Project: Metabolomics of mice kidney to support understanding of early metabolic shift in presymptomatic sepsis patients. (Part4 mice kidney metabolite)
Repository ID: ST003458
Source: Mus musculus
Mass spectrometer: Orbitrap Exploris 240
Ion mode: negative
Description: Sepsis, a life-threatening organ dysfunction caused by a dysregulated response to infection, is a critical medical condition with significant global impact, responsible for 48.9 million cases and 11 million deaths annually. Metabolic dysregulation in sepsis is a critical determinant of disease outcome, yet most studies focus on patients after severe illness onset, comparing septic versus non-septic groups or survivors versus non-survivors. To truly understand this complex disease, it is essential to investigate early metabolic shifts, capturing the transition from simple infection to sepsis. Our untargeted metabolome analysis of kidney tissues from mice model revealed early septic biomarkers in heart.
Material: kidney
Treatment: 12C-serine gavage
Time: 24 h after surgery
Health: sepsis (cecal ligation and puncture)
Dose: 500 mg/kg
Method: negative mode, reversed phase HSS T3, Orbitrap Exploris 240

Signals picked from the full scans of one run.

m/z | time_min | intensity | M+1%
158.082 | 6.75 | 6.9e4 | -
452.238 | 6.75 | 6.9e4 | -
592.371 | 6.75 | 6.8e4 | -
656.367 | 6.76 | 1.7e5 | 38
521.299 | 6.76 | 1.7e5 | -
598.300 | 6.76 | 1.6e5 | -
414.046 | 6.76 | 7.8e4 | -
403.200 | 6.76 | 7.7e4 | -
234.081 | 6.76 | 7.0e4 | -
159.066 | 6.77 | 4.0e5 | -
379.161 | 6.77 | 3.8e5 | -
611.319 | 6.77 | 3.6e5 | -
391.149 | 6.77 | 2.9e5 | -
412.049 | 6.77 | 2.6e5 | -
415.220 | 6.77 | 1.8e5 | -
369.132 | 6.77 | 1.6e5 | -
345.143 | 6.77 | 1.5e5 | -
628.245 | 6.77 | 1.2e5 | -
550.227 | 6.77 | 1.1e5 | -
261.134 | 6.77 | 1.0e5 | -
396.150 | 6.77 | 9.3e4 | -
389.186 | 6.77 | 8.9e4 | -
372.214 | 6.77 | 8.6e4 | -
560.257 | 6.77 | 8.2e4 | -
413.131 | 6.77 | 8.0e4 | -
687.351 | 6.77 | 7.9e4 | -
672.393 | 6.77 | 7.2e4 | -
168.989 | 6.77 | 6.4e4 | -
677.425 | 6.78 | 2.2e5 | 41
528.316 | 6.78 | 1.8e5 | -
533.223 | 6.78 | 1.6e5 | -
685.426 | 6.78 | 1.5e5 | -
344.183 | 6.78 | 1.3e5 | -
549.216 | 6.78 | 1.3e5 | -
471.203 | 6.78 | 1.3e5 | -
612.338 | 6.78 | 1.3e5 | -
115.076 | 6.78 | 1.3e5 | -
500.237 | 6.78 | 1.0e5 | -
203.092 | 6.78 | 9.4e4 | -
151.040 | 6.78 | 8.9e4 | -
455.207 | 6.78 | 8.9e4 | -
498.221 | 6.78 | 8.8e4 | -
600.232 | 6.78 | 8.6e4 | -
272.150 | 6.78 | 8.4e4 | -
835.470 | 6.78 | 7.7e4 | 134
465.236 | 6.78 | 6.6e4 | -
314.172 | 6.80 | 4.1e5 | -
762.396 | 6.80 | 3.2e5 | 81
344.219 | 6.80 | 2.4e5 | -
496.314 | 6.80 | 2.1e5 | -
321.095 | 6.80 | 1.6e5 | -
457.267 | 6.80 | 1.1e5 | -
781.390 | 6.80 | 1.0e5 | -
201.113 | 6.80 | 9.1e4 | -
458.212 | 6.80 | 8.7e4 | -
692.375 | 6.80 | 8.7e4 | 45
514.288 | 6.80 | 7.5e4 | -
812.489 | 6.80 | 7.5e4 | -
462.257 | 6.81 | 4.6e5 | 22
416.193 | 6.81 | 2.7e5 | 23
483.240 | 6.81 | 1.9e5 | -
424.209 | 6.81 | 1.7e5 | -
458.244 | 6.81 | 1.6e5 | -
540.771 | 6.81 | 1.6e5 | 57
428.165 | 6.81 | 1.5e5 | -
506.212 | 6.81 | 8.9e4 | -
396.211 | 6.81 | 7.4e4 | -
112.988 | 6.81 | 6.8e4 | -
392.219 | 6.82 | 3.3e5 | 23
391.220 | 6.82 | 2.9e5 | -
418.208 | 6.82 | 2.8e5 | -
544.263 | 6.82 | 1.8e5 | -
499.289 | 6.82 | 1.8e5 | -
516.267 | 6.82 | 1.6e5 | -
378.167 | 6.82 | 1.5e5 | -
366.198 | 6.82 | 1.5e5 | -
670.342 | 6.82 | 1.4e5 | -
798.914 | 6.82 | 1.3e5 | 85
276.127 | 6.82 | 1.2e5 | -
942.508 | 6.82 | 1.1e5 | -
465.185 | 6.82 | 1.1e5 | -
461.089 | 6.82 | 9.4e4 | -
430.159 | 6.82 | 8.1e4 | -
407.206 | 6.82 | 6.7e4 | -
837.458 | 6.82 | 6.5e4 | -
606.388 | 6.83 | 4.0e5 | 35
503.251 | 6.83 | 1.0e5 | -
557.295 | 6.83 | 6.6e4 | -
545.226 | 6.84 | 3.4e5 | 18
330.203 | 6.84 | 3.0e5 | -
592.372 | 6.84 | 2.6e5 | 29
467.210 | 6.84 | 2.1e5 | -
570.326 | 6.84 | 1.9e5 | -
709.396 | 6.84 | 1.8e5 | -
428.201 | 6.84 | 1.7e5 | -
439.235 | 6.84 | 1.6e5 | -
606.303 | 6.84 | 1.6e5 | -
546.167 | 6.84 | 1.5e5 | -
431.233 | 6.84 | 1.5e5 | -
387.225 | 6.84 | 1.3e5 | -
477.239 | 6.84 | 1.1e5 | -
469.207 | 6.84 | 1.0e5 | -
247.119 | 6.84 | 1.0e5 | -
204.070 | 6.84 | 9.8e4 | -
494.231 | 6.84 | 9.4e4 | -
236.979 | 6.84 | 8.2e4 | -
594.330 | 6.84 | 8.2e4 | -
579.292 | 6.84 | 7.1e4 | -
499.239 | 6.85 | 3.0e5 | -
412.049 | 6.85 | 2.8e5 | 18
421.223 | 6.85 | 2.0e5 | -
578.356 | 6.85 | 2.0e5 | -
663.409 | 6.85 | 2.0e5 | -
472.267 | 6.85 | 1.9e5 | -
385.246 | 6.85 | 1.8e5 | -
345.143 | 6.85 | 1.6e5 | -
230.140 | 6.85 | 1.5e5 | -
377.081 | 6.85 | 1.5e5 | -
396.160 | 6.85 | 1.4e5 | -
380.165 | 6.85 | 1.3e5 | -
448.242 | 6.85 | 1.3e5 | -
646.349 | 6.85 | 1.2e5 | 69
679.404 | 6.85 | 1.2e5 | 38
431.251 | 6.85 | 1.2e5 | -
543.316 | 6.85 | 1.1e5 | -
313.132 | 6.85 | 1.0e5 | -
406.084 | 6.85 | 1.0e5 | -
964.511 | 6.85 | 9.9e4 | -
654.236 | 6.85 | 8.8e4 | -
440.219 | 6.85 | 7.9e4 | -
418.084 | 6.85 | 7.5e4 | -
402.020 | 6.85 | 7.3e4 | 42
492.272 | 6.85 | 6.8e4 | -
415.256 | 6.86 | 3.8e5 | 23
401.241 | 6.86 | 3.2e5 | 19
474.239 | 6.86 | 2.3e5 | -
529.249 | 6.86 | 1.7e5 | -
413.131 | 6.86 | 8.6e4 | -
542.245 | 6.86 | 8.3e4 | -
693.420 | 6.86 | 8.3e4 | -
331.101 | 6.87 | 4.1e5 | -
495.272 | 6.87 | 3.7e5 | -
131.071 | 6.87 | 3.6e5 | -
529.282 | 6.87 | 3.2e5 | 29
429.236 | 6.87 | 2.2e5 | -
316.025 | 6.87 | 2.1e5 | -
300.031 | 6.87 | 2.0e5 | -
340.224 | 6.87 | 2.0e5 | -
305.996 | 6.87 | 1.9e5 | -
591.792 | 6.87 | 1.4e5 | 46
394.198 | 6.87 | 1.2e5 | -
317.033 | 6.87 | 1.1e5 | -
384.170 | 6.87 | 1.1e5 | -
462.186 | 6.87 | 1.0e5 | -
689.420 | 6.87 | 9.9e4 | -
421.208 | 6.87 | 9.5e4 | -
379.081 | 6.87 | 8.4e4 | -
333.155 | 6.87 | 7.8e4 | -
257.120 | 6.87 | 7.2e4 | -
428.252 | 6.87 | 7.1e4 | -
157.087 | 6.88 | 4.7e5 | -
172.098 | 6.88 | 4.2e5 | -
171.066 | 6.88 | 2.7e5 | -
584.237 | 6.88 | 2.4e5 | 27
443.251 | 6.88 | 2.4e5 | -
240.124 | 6.88 | 1.6e5 | -
127.076 | 6.88 | 1.5e5 | -
521.298 | 6.88 | 1.4e5 | -
347.135 | 6.88 | 1.4e5 | -
514.325 | 6.88 | 1.3e5 | -
456.283 | 6.88 | 9.4e4 | -
678.311 | 6.88 | 9.1e4 | -
672.809 | 6.88 | 8.5e4 | 90
752.362 | 6.88 | 8.2e4 | 71
704.369 | 6.88 | 7.4e4 | -
588.342 | 6.88 | 7.3e4 | -
357.214 | 6.89 | 4.8e5 | 18
349.150 | 6.89 | 2.9e5 | -
362.208 | 6.89 | 1.7e5 | -
463.144 | 6.89 | 1.6e5 | -
350.152 | 6.89 | 1.3e5 | -
411.261 | 6.89 | 8.4e4 | -
330.204 | 6.91 | 5.0e5 | 15
289.141 | 6.91 | 3.6e5 | -
243.135 | 6.91 | 2.3e5 | -
189.077 | 6.91 | 2.1e5 | -
628.404 | 6.91 | 2.0e5 | -
428.199 | 6.91 | 1.5e5 | -
357.128 | 6.91 | 1.5e5 | -
444.196 | 6.91 | 1.2e5 | -
418.208 | 6.91 | 1.1e5 | -
278.107 | 6.91 | 1.1e5 | -
198.114 | 6.91 | 9.1e4 | -
508.254 | 6.91 | 8.4e4 | -
528.341 | 6.92 | 5.1e5 | 26
300.193 | 6.92 | 4.5e5 | 15
174.056 | 6.92 | 4.0e5 | -
454.267 | 6.92 | 4.0e5 | 22
516.286 | 6.92 | 3.4e5 | -
591.337 | 6.92 | 3.0e5 | -
405.177 | 6.92 | 2.9e5 | 22
574.346 | 6.92 | 2.5e5 | 28
650.813 | 6.92 | 2.2e5 | 67
587.322 | 6.92 | 1.8e5 | -
726.309 | 6.92 | 1.6e5 | -
414.186 | 6.92 | 1.5e5 | -
648.292 | 6.92 | 1.4e5 | 49
658.321 | 6.92 | 1.4e5 | -
206.082 | 6.92 | 1.4e5 | -
116.035 | 6.92 | 1.2e5 | -
392.183 | 6.92 | 1.2e5 | -
456.062 | 6.92 | 1.2e5 | -
507.246 | 6.92 | 6.6e4 | -
445.210 | 6.92 | 6.5e4 | -
371.230 | 6.93 | 2.9e5 | 23
600.290 | 6.93 | 2.6e5 | 72
405.214 | 6.93 | 2.6e5 | 23
626.352 | 6.93 | 2.2e5 | 30
515.234 | 6.93 | 2.1e5 | -
372.214 | 6.93 | 2.1e5 | -
430.160 | 6.93 | 1.6e5 | -
437.217 | 6.93 | 1.5e5 | -
744.361 | 6.93 | 1.3e5 | 28
740.346 | 6.93 | 1.1e5 | -
662.329 | 6.93 | 1.1e5 | -
689.349 | 6.93 | 1.1e5 | -
447.246 | 6.93 | 9.8e4 | -
159.066 | 6.93 | 8.6e4 | -
474.189 | 6.93 | 8.4e4 | -
464.236 | 6.93 | 8.2e4 | -
475.143 | 6.93 | 7.2e4 | -
358.198 | 6.94 | 3.9e5 | 21
344.219 | 6.94 | 3.1e5 | 20
348.193 | 6.94 | 2.8e5 | 20
529.250 | 6.94 | 2.2e5 | 26
274.166 | 6.94 | 1.7e5 | -
747.354 | 6.94 | 1.7e5 | 38
762.384 | 6.94 | 1.6e5 | 49
451.233 | 6.94 | 1.6e5 | -
361.150 | 6.94 | 1.4e5 | -
320.117 | 6.94 | 8.9e4 | -
478.252 | 6.94 | 8.7e4 | -
543.228 | 6.94 | 8.2e4 | -
463.219 | 6.95 | 2.4e5 | -
547.239 | 6.95 | 2.1e5 | -
406.198 | 6.95 | 1.9e5 | -
384.175 | 6.95 | 1.3e5 | -
469.223 | 6.95 | 1.2e5 | -
683.844 | 6.95 | 1.1e5 | 92
255.160 | 6.95 | 1.0e5 | -
417.214 | 6.95 | 9.6e4 | -
333.178 | 6.95 | 6.9e4 | -
429.236 | 6.96 | 2.1e5 | 27
653.800 | 6.96 | 1.9e5 | 73
427.293 | 6.96 | 1.5e5 | -
506.212 | 6.96 | 1.4e5 | -
438.224 | 6.96 | 1.4e5 | -
792.363 | 6.96 | 1.3e5 | 94
827.881 | 6.96 | 1.1e5 | 112
475.258 | 6.96 | 1.1e5 | -
316.187 | 6.96 | 6.8e4 | -
471.202 | 6.97 | 4.4e5 | -
378.203 | 6.97 | 4.0e5 | -
563.234 | 6.97 | 3.7e5 | 22
472.260 | 6.97 | 2.6e5 | 35
362.209 | 6.97 | 2.5e5 | -
498.221 | 6.97 | 2.5e5 | -
481.230 | 6.97 | 2.3e5 | 28
349.150 | 6.97 | 2.3e5 | -
485.218 | 6.97 | 2.3e5 | 22
758.385 | 6.97 | 2.1e5 | -
245.096 | 6.97 | 1.9e5 | -
616.310 | 6.97 | 1.7e5 | -
406.235 | 6.97 | 1.6e5 | 26
473.199 | 6.97 | 1.5e5 | -
512.236 | 6.97 | 1.5e5 | -
433.192 | 6.97 | 1.5e5 | -
660.337 | 6.97 | 1.5e5 | 120
495.246 | 6.97 | 1.4e5 | -
391.199 | 6.97 | 1.4e5 | -
184.098 | 6.97 | 1.1e5 | -
389.162 | 6.97 | 1.1e5 | -
492.196 | 6.97 | 1.0e5 | -
701.366 | 6.97 | 9.5e4 | -
508.223 | 6.97 | 8.7e4 | -
435.225 | 6.98 | 4.6e5 | 26
867.458 | 6.98 | 3.8e5 | 41
364.188 | 6.98 | 3.4e5 | 20
236.093 | 6.98 | 1.9e5 | -
494.208 | 6.98 | 1.4e5 | -
756.525 | 6.98 | 9.1e4 | -
458.212 | 6.98 | 7.7e4 | -
244.119 | 6.98 | 6.7e4 | -
586.383 | 6.99 | 3.9e5 | 29
334.177 | 6.99 | 2.3e5 | -
752.335 | 6.99 | 2.3e5 | 93
127.076 | 6.99 | 1.8e5 | -
684.358 | 6.99 | 1.6e5 | 46
608.331 | 6.99 | 1.3e5 | -
498.330 | 6.99 | 1.3e5 | -
318.192 | 6.99 | 1.2e5 | -
199.043 | 6.99 | 9.4e4 | -
303.135 | 6.99 | 7.4e4 | -
231.087 | 7.00 | 4.5e5 | -
350.151 | 7.00 | 2.6e5 | -
378.217 | 7.00 | 2.2e5 | -
405.235 | 7.00 | 1.6e5 | -
74.025 | 7.00 | 1.5e5 | -
685.487 | 7.00 | 1.4e5 | -
401.220 | 7.00 | 1.4e5 | -
272.023 | 7.00 | 8.5e4 | -
317.021 | 7.00 | 8.3e4 | -
657.383 | 7.00 | 8.1e4 | -
103.040 | 7.00 | 7.8e4 | -
380.213 | 7.00 | 7.2e4 | -
443.288 | 7.02 | 2.6e5 | 26
229.108 | 7.02 | 2.5e5 | -
244.985 | 7.02 | 2.0e5 | -
425.163 | 7.02 | 1.5e5 | -
529.250 | 7.02 | 1.4e5 | -
644.345 | 7.02 | 1.4e5 | -
429.272 | 7.02 | 1.2e5 | -
399.261 | 7.02 | 1.2e5 | -
452.182 | 7.02 | 1.0e5 | -
180.989 | 7.02 | 9.9e4 | -
451.233 | 7.02 | 8.2e4 | -
329.103 | 7.02 | 6.4e4 | -
503.180 | 7.03 | 1.8e5 | -
595.346 | 7.03 | 1.7e5 | 36
389.186 | 7.03 | 1.2e5 | -
490.268 | 7.03 | 8.3e4 | -
261.134 | 7.03 | 7.9e4 | -
519.208 | 7.03 | 7.4e4 | -
557.282 | 7.03 | 7.3e4 | -
137.024 | 7.03 | 7.2e4 | -
300.127 | 7.03 | 6.7e4 | -
374.212 | 7.04 | 4.7e5 | 15
488.205 | 7.04 | 1.7e5 | -
660.808 | 7.04 | 1.5e5 | -
439.293 | 7.04 | 9.6e4 | -
241.145 | 7.04 | 9.3e4 | -
559.242 | 7.04 | 8.8e4 | 30
410.188 | 7.04 | 8.6e4 | -
258.135 | 7.05 | 6.7e4 | -
376.224 | 7.06 | 2.0e5 | 21
204.030 | 7.06 | 1.8e5 | -
146.961 | 7.06 | 8.9e4 | -
157.087 | 7.06 | 8.3e4 | -
182.989 | 7.06 | 7.5e4 | -
335.171 | 7.06 | 7.1e4 | -
405.214 | 7.07 | 1.7e5 | 22
901.416 | 7.07 | 1.5e5 | 139
392.183 | 7.07 | 1.2e5 | -
463.220 | 7.07 | 1.2e5 | -
398.172 | 7.07 | 9.4e4 | -
441.308 | 7.08 | 4.7e5 | 27
89.024 | 7.08 | 4.7e5 | -
514.325 | 7.08 | 1.3e5 | 27
584.291 | 7.08 | 9.9e4 | -
528.287 | 7.08 | 9.1e4 | -
348.193 | 7.08 | 8.6e4 | -
506.275 | 7.08 | 8.6e4 | -
175.098 | 7.08 | 7.2e4 | -
518.335 | 7.08 | 6.7e4 | -
561.255 | 7.09 | 5.0e5 | 25
363.166 | 7.09 | 4.7e5 | -
144.045 | 7.09 | 4.5e5 | -
483.238 | 7.09 | 3.8e5 | 23
493.267 | 7.09 | 3.6e5 | 26
447.261 | 7.09 | 2.5e5 | 22
510.257 | 7.09 | 2.5e5 | 25
477.159 | 7.09 | 1.8e5 | -
470.298 | 7.09 | 1.1e5 | 31
836.411 | 7.09 | 1.1e5 | 80
255.087 | 7.09 | 9.6e4 | -
754.407 | 7.09 | 9.3e4 | 81
230.986 | 7.09 | 8.0e4 | -
417.214 | 7.09 | 7.8e4 | -
406.199 | 7.09 | 7.6e4 | -
516.305 | 7.09 | 7.5e4 | -
184.098 | 7.10 | 4.1e5 | 9
261.134 | 7.10 | 3.3e5 | -
227.093 | 7.10 | 3.2e5 | -
101.934 | 7.10 | 1.8e5 | -
378.203 | 7.10 | 1.7e5 | -
506.245 | 7.10 | 9.5e4 | 40
287.150 | 7.10 | 7.5e4 | -
632.366 | 7.10 | 6.8e4 | -
662.317 | 7.10 | 6.7e4 | -
412.187 | 7.10 | 6.3e4 | -
399.159 | 7.12 | 3.7e5 | -
197.082 | 7.12 | 3.4e5 | -
214.108 | 7.12 | 2.4e5 | -
578.279 | 7.12 | 1.2e5 | -
656.295 | 7.12 | 1.1e5 | -
588.306 | 7.12 | 8.1e4 | -
627.354 | 7.12 | 7.8e4 | -
605.299 | 7.12 | 7.0e4 | -
358.133 | 7.13 | 2.8e5 | -
241.145 | 7.13 | 1.4e5 | -
